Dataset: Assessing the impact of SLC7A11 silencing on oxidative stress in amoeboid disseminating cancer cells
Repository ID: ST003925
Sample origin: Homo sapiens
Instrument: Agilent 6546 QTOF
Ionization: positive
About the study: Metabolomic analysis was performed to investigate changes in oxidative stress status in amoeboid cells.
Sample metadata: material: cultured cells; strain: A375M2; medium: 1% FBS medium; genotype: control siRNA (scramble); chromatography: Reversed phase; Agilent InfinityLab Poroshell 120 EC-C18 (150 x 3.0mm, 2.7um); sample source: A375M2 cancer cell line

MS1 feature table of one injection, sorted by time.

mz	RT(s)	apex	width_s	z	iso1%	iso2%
311.311	17	1.0e4	37	1	31	-
168.912	18	7.3e3	11	-	-	-
160.180	19	2.4e4	9	-	-	-
353.340	19	2.1e4	30	-	-	-
103.955	20	7.5e3	13	-	-	-
143.154	21	1.0e4	10	-	-	-
120.935	22	2.1e4	5	-	-	-
320.851	22	8.0e3	12	-	-	-
126.936	23	2.3e4	12	-	-	-
252.864	23	1.3e4	12	-	-	-
282.892	23	1.3e4	14	-	-	-
258.881	23	6.0e3	11	-	-	-
117.930	24	2.4e4	13	-	-	-
118.947	24	9.4e3	17	-	-	-
304.886	24	7.8e3	10	-	-	-
255.944	25	9.2e3	14	-	-	-
233.891	25	7.8e3	10	-	-	-
218.889	25	7.8e3	13	-	-	-
226.897	25	6.1e3	12	-	-	-
224.885	25	6.0e3	10	-	-	-
450.808	26	1.2e4	9	-	-	-
456.825	26	6.8e3	10	-	-	-
288.840	26	6.2e3	5	-	-	-
109.942	26	5.7e3	17	-	-	-
226.896	26	5.5e3	8	-	-	-
196.916	28	1.5e4	18	-	-	-
648.750	28	6.1e3	10	-	-	-
632.787	28	5.7e3	10	-	-	-
242.916	28	5.6e3	11	-	-	-
642.735	28	5.5e3	11	-	-	-
824.711	28	5.2e3	11	-	-	-
434.843	29	1.3e4	12	-	-	-
314.878	29	9.2e3	11	-	-	-
214.927	30	2.3e4	15	-	-	-
626.770	30	9.6e3	11	-	-	-
302.891	30	8.4e3	17	-	-	-
197.923	30	6.2e3	14	-	-	-
824.718	30	5.7e3	7	-	-	-
414.840	31	1.8e4	136	-	-	-
410.816	31	9.5e3	13	-	-	-
802.730	31	7.5e3	12	-	-	-
206.928	31	6.1e3	16	-	-	-
818.699	31	5.3e3	11	-	-	-
788.743	32	7.8e3	14	-	-	-
420.855	32	6.9e3	19	-	-	-
612.783	32	6.6e3	10	-	-	-
101.949	32	6.3e3	4	-	-	-
808.751	32	5.5e3	10	-	-	-
396.828	33	6.3e3	19	-	-	-
780.753	34	1.2e4	82	-	-	-
207.923	34	8.9e3	15	-	-	-
964.704	34	6.5e3	28	-	-	-
398.873	35	2.1e4	97	-	-	-
466.327	35	1.1e4	12	1	30	-
103.955	35	6.4e3	29	-	-	-
590.802	36	2.0e4	55	1	10	16
574.835	36	1.8e4	53	-	-	-
118.086	36	8.3e3	27	-	-	-
532.409	36	7.1e3	16	1	28	-
295.905	36	5.4e3	20	-	-	-
766.765	37	1.5e4	43	1	16	-
100.075	37	6.3e3	25	-	-	-
358.881	38	1.4e4	31	-	-	-
926.760	38	1.1e4	33	-	-	-
964.710	38	6.1e3	12	-	-	-
772.778	38	5.4e3	47	-	-	-
531.405	39	1.5e4	18	-	-	-
942.728	39	1.2e4	30	-	-	-
252.143	39	7.0e3	50	-	-	-
340.870	39	5.9e3	22	-	-	-
1316.633	39	5.1e3	39	-	-	-
490.840	39	5.1e3	53	-	-	-
126.054	40	2.0e4	53	-	-	-
750.797	40	1.3e4	40	1	16	-
1294.655	40	6.4e3	28	-	-	-
1080.743	41	1.6e4	20	1	13	11
704.865	41	5.9e3	5	-	-	-
1102.722	42	1.1e4	32	-	-	-
1102.745	42	5.4e3	17	-	-	-
594.842	42	5.2e3	18	-	-	-
728.818	43	2.3e4	27	-	-	-
904.781	43	1.8e4	22	-	-	-
924.783	43	1.1e4	49	1	18	51
356.892	43	9.7e3	63	-	-	-
1292.682	43	8.4e3	11	-	-	-
795.718	43	6.4e3	49	-	-	-
1140.667	43	5.9e3	33	-	-	-
1278.687	43	5.2e3	32	-	-	-
110.939	43	5.1e3	38	-	-	-
528.897	44	1.2e4	30	-	-	-
427.826	44	8.1e3	86	-	-	-
1109.695	44	5.9e3	25	-	-	-
568.846	44	5.7e3	44	-	-	-
354.859	44	5.6e3	67	-	-	-
880.822	44	5.5e3	31	-	-	-
918.770	45	1.5e4	37	-	-	-
1094.732	45	1.0e4	33	-	-	-
1270.694	45	6.3e3	29	-	-	-
551.867	45	5.6e3	25	-	-	-
1118.691	46	1.0e4	32	-	-	-
392.884	46	7.5e3	64	-	-	-
704.859	46	6.6e3	30	-	-	-
177.974	46	6.5e3	30	-	-	-
178.975	46	6.1e3	47	-	-	-
766.785	46	5.7e3	10	-	-	-
581.808	47	2.3e4	35	1	10	-
726.838	47	1.7e4	37	-	-	-
572.858	47	1.5e4	61	-	-	-
902.801	47	1.2e4	38	-	-	-
1292.672	47	9.1e3	35	1	20	34
757.772	47	8.2e3	19	-	-	-
786.773	47	7.2e3	14	-	-	-
779.749	47	5.9e3	42	-	-	-
742.806	48	2.5e4	39	-	-	-
405.845	48	2.0e4	55	-	-	-
391.884	48	7.2e3	63	-	-	-
1276.704	48	6.7e3	36	-	-	-
933.733	48	6.1e3	26	-	-	-
1308.639	48	5.2e3	28	-	-	-
1132.677	49	6.6e3	43	1	32	-
940.748	51	1.6e4	52	1	13	-
375.904	51	1.1e4	65	-	-	-
1078.764	51	1.0e4	36	-	-	-
619.755	51	7.1e3	51	-	-	-
1102.734	51	6.6e3	22	-	-	-
567.847	51	5.9e3	33	-	-	-
1314.652	52	7.0e3	28	-	-	-
160.964	52	5.6e3	41	-	-	-
1254.728	52	5.4e3	31	-	-	-
1078.778	54	6.8e3	11	-	-	-
1468.636	54	6.2e3	30	-	-	-
114.091	54	5.3e3	40	-	-	-
1116.711	55	1.2e4	40	-	-	-
1100.743	55	8.4e3	38	-	-	-
214.927	56	1.5e4	13	-	-	-
394.872	56	8.1e3	66	-	-	-
603.788	57	7.7e3	54	-	-	-
964.707	57	5.2e3	35	-	-	-
396.895	58	1.9e4	75	-	-	-
748.820	58	1.4e4	52	-	-	-
956.716	59	1.0e4	52	-	-	-
770.797	59	6.6e3	7	-	-	-
1276.715	59	6.1e3	24	1	29	30
1314.657	59	5.8e3	41	-	-	-
1122.727	59	5.4e3	24	-	-	-
764.786	60	1.9e4	61	-	-	-
196.916	61	1.5e4	15	-	-	-
394.854	61	5.5e3	9	-	-	-
198.962	62	1.4e4	41	-	-	-
1292.687	63	5.3e3	15	-	-	-
786.782	64	6.6e3	7	-	-	-
904.791	64	6.2e3	8	-	-	-
946.763	64	5.8e3	61	-	-	-
419.085	67	1.1e4	56	-	-	-
594.839	70	9.1e3	69	-	-	-
394.851	70	9.0e3	105	-	-	-
1138.692	70	7.5e3	59	-	-	-
962.730	71	9.0e3	64	-	-	-
1100.762	71	5.1e3	7	-	-	-
786.767	72	1.1e4	88	-	-	-
402.859	73	5.7e3	26	-	-	-
596.817	74	5.8e3	67	-	-	-
508.001	74	5.6e3	32	-	-	-
788.745	74	5.3e3	64	-	-	-
770.803	75	7.3e3	65	-	-	-
978.694	79	5.9e3	56	-	-	-
984.711	80	6.1e3	31	-	-	-
802.733	82	8.0e3	37	-	-	-
409.852	82	5.1e3	15	-	-	-
121.058	83	5.3e3	110	-	-	-
443.792	83	5.3e3	92	-	-	-
201.101	84	1.0e4	64	-	-	-
610.806	86	1.4e4	107	-	-	-
766.779	86	5.3e3	18	-	-	-
136.061	87	9.1e3	41	-	-	-
196.916	88	1.7e4	87	-	-	-
808.747	89	7.3e3	26	-	-	-
924.787	90	5.7e3	19	-	-	-
550.879	92	6.5e3	35	-	-	-
619.755	93	5.4e3	35	-	-	-
236.909	93	5.1e3	35	-	-	-
604.791	95	1.5e4	116	-	-	-
418.877	95	1.1e4	102	-	-	-
824.713	95	6.2e3	82	-	-	-
956.721	96	5.4e3	24	-	-	-
200.900	97	6.9e3	63	-	-	-
808.750	98	7.0e3	77	-	-	-
197.923	101	7.2e3	82	-	-	-
648.756	103	5.3e3	31	-	-	-
118.927	105	9.7e3	124	-	-	-
510.825	105	5.1e3	47	-	-	-
200.928	106	1.6e4	111	-	-	-
396.896	108	1.1e4	19	-	-	-
185.892	108	6.0e3	57	-	-	-
396.886	109	1.1e4	13	-	-	-
802.733	112	7.4e3	72	1	18	-
216.897	113	5.7e3	67	-	-	-
642.738	115	5.9e3	33	-	-	-
278.906	116	1.2e4	90	1	19	-
252.867	116	5.4e3	17	-	-	-
